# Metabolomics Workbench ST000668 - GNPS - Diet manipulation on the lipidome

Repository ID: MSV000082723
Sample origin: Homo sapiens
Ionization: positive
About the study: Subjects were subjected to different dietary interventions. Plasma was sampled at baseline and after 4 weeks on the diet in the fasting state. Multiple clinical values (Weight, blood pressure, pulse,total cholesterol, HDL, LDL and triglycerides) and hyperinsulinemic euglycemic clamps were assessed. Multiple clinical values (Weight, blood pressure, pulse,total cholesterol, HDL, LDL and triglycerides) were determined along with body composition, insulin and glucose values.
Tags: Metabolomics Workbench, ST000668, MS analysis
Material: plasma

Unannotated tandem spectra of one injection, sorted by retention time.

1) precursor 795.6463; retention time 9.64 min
184.072/0.032 465.392/0.022 467.408/0.049 491.408/0.052 493.425/0.020 519.438/0.023 521.455/0.012 547.471/0.020
575.501/0.046 577.517/0.012 764.673/0.233 784.582/0.189 795.645/1.000

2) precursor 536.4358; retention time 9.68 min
149.023/1.000 167.033/0.127 279.159/0.047 391.283/0.157 536.435/0.161

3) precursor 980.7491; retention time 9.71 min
291.231/0.046 549.483/0.052 655.494/0.046 860.735/0.121 871.676/1.000 963.724/0.403 980.753/0.136

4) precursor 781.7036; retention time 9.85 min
59.062/0.080 515.411/0.096 745.624/1.000 781.697/0.288

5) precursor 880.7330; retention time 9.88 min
547.469/0.084 559.471/0.051 561.484/0.051 571.469/0.173 573.485/0.274 575.499/0.079 595.468/0.118 597.484/0.133
599.500/0.045 623.498/0.048 798.664/0.048 851.707/0.153 868.733/1.000 880.726/0.861

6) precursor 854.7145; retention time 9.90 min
521.455/0.079 533.451/0.068 535.468/0.070 545.450/0.061 547.466/0.084 559.471/0.057 573.480/0.090 575.498/0.068
601.516/0.059 818.719/0.234 830.717/0.540 833.588/0.049 833.726/1.000 850.689/0.826 850.776/0.159 854.710/0.506

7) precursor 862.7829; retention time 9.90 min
88.113/0.215 535.470/0.033 547.471/0.023 549.483/0.042 551.498/0.045 573.481/0.027 575.501/0.124 577.517/0.056
601.513/0.033 603.534/0.045 818.719/0.086 830.714/0.171 833.729/0.375 845.715/0.029 850.689/0.284 850.772/0.056
854.710/0.233 862.775/1.000

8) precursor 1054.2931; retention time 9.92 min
597.484/0.089 599.502/0.068 877.723/0.059 894.750/0.361 899.662/0.051 909.757/0.172 923.706/1.000 959.778/0.196
1054.282/0.087

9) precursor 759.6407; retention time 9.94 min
184.073/0.275 467.406/0.091 481.422/0.401 495.438/0.303 509.452/0.404 523.471/0.078 537.482/0.231 551.501/0.048
565.517/0.074 754.687/1.000 759.639/0.544

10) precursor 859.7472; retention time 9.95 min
59.063/0.121 559.470/0.101 561.483/0.102 597.483/0.074 599.500/0.072 823.674/0.154 839.707/0.065 856.733/0.709
859.745/1.000

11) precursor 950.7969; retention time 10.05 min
88.113/0.107 601.512/0.031 603.530/0.256 897.746/0.068 914.790/0.725 950.791/1.000

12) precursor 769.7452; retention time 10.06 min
467.407/0.047 495.439/1.000 496.443/0.872 523.470/0.939 524.474/0.920 551.500/0.213 552.505/0.230

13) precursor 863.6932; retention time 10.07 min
495.437/0.056 496.443/0.096 507.437/0.131 509.453/0.253 521.451/0.058 523.470/0.067 524.470/0.114 533.453/0.113
535.469/0.083 547.468/0.210 549.484/0.169 552.503/0.055 561.482/0.252 563.501/0.065 575.500/0.057 769.703/0.221
806.717/1.000 863.699/0.585

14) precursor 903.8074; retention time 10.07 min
549.484/0.160 573.483/0.173 575.498/0.130 597.484/0.069 599.497/0.056 621.480/0.073 623.500/0.058 877.722/0.075
894.748/1.000 903.805/0.082

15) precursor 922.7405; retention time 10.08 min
337.271/0.043 573.482/0.053 575.497/0.127 599.499/0.321 600.503/0.064 601.512/0.215 621.482/0.085 623.498/0.183
625.512/0.132 903.734/0.141 905.741/0.084 920.763/1.000

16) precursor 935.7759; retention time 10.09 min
920.761/0.063 922.768/0.275 925.716/1.000 928.734/0.150 928.822/0.140 935.778/0.184

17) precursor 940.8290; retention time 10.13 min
88.113/0.220 599.499/0.051 896.761/0.102 901.717/1.000 911.773/0.404 937.789/0.444 940.822/0.719

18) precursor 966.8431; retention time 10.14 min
88.113/0.182 879.733/0.033 896.755/0.063 901.716/0.762 911.771/0.226 937.788/0.249 940.741/0.036 940.821/0.727
954.746/0.130 954.839/0.249 966.836/1.000

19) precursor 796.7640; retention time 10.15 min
369.349/0.197 467.405/0.160 495.435/0.302 496.441/0.603 497.444/0.624 521.452/0.192 522.456/0.731 523.461/1.000
524.472/0.293 525.474/0.317 549.484/0.135 550.487/0.546 551.493/0.828 552.501/0.091 553.505/0.102 578.515/0.331
579.520/0.416 607.553/0.099

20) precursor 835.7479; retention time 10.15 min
521.454/0.534 523.469/0.763 547.468/1.000 549.485/0.269 575.500/0.794 577.514/0.233 603.531/0.093 835.744/0.242

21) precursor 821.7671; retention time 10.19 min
521.453/0.244 522.458/0.425 523.469/0.466 524.472/0.832 547.469/0.495 548.472/1.000 549.483/0.130 550.488/0.268
575.500/0.327 576.504/0.863 577.516/0.065 578.519/0.163 604.535/0.078 804.709/0.058 819.104/0.044

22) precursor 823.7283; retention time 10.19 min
521.452/0.213 522.456/0.435 523.467/0.490 524.473/0.905 525.475/0.123 526.477/0.093 547.469/0.454 548.472/1.000
549.477/0.278 550.484/0.414 551.491/0.047 552.501/0.056 575.501/0.357 576.503/0.818 577.508/0.179 578.514/0.297
604.535/0.080 821.736/0.786

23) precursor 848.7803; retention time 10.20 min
547.468/0.289 548.472/0.461 549.480/1.000 550.488/0.801 551.491/0.832 573.483/0.254 574.488/0.443 575.494/0.826
576.503/0.373 577.506/0.458 601.514/0.233 602.519/0.397 603.523/0.583 813.718/0.043 831.729/0.246 846.031/0.059

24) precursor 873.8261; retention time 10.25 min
263.236/0.063 573.483/0.271 574.486/0.458 575.497/0.794 576.500/0.999 577.514/0.179 578.517/0.281 599.497/0.619
600.501/1.000 601.515/0.161 602.516/0.323 838.730/0.111 856.738/0.889 870.969/0.072

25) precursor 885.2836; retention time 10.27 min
563.499/0.492 564.504/0.466 574.487/0.253 575.499/0.611 576.502/1.000 578.517/0.167 580.826/0.275 581.832/0.153
587.499/0.163 588.503/0.149 599.500/0.437 600.502/0.826 602.518/0.164 612.883/0.152 866.826/0.304 867.829/0.565
868.741/0.284 885.284/0.734

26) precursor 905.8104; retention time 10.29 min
88.113/0.121 535.469/0.088 537.486/0.181 547.470/0.040 549.485/0.054 561.486/0.204 563.500/0.061 575.501/0.196
577.517/0.075 589.518/0.046 834.751/0.422 892.739/0.190 892.827/1.000 893.694/0.059

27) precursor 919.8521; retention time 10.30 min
905.746/0.121 913.794/1.000 919.843/0.274

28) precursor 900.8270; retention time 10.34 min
575.501/0.101 576.504/0.102 577.513/0.224 578.520/0.170 579.524/0.158 599.501/0.315 600.505/0.360 601.513/1.000
602.521/0.444 603.527/0.734 604.535/0.140 605.539/0.155 625.516/0.098 626.519/0.125 627.525/0.181 865.748/0.064
883.763/0.569 898.781/0.135

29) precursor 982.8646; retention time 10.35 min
102.128/0.083 577.510/0.055 578.519/0.058 579.522/0.056 599.498/0.044 600.503/0.110 601.510/0.219 602.518/0.138
603.523/0.192 605.540/0.044 627.524/0.066 883.760/0.145 900.789/1.000 982.873/0.246

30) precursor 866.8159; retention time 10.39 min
88.112/0.078 561.484/0.244 563.500/0.326 573.483/0.044 575.499/0.134 587.499/0.151 589.516/0.051 601.515/0.210
603.531/0.063 842.827/0.047 843.737/0.051 860.763/1.000 866.806/0.416
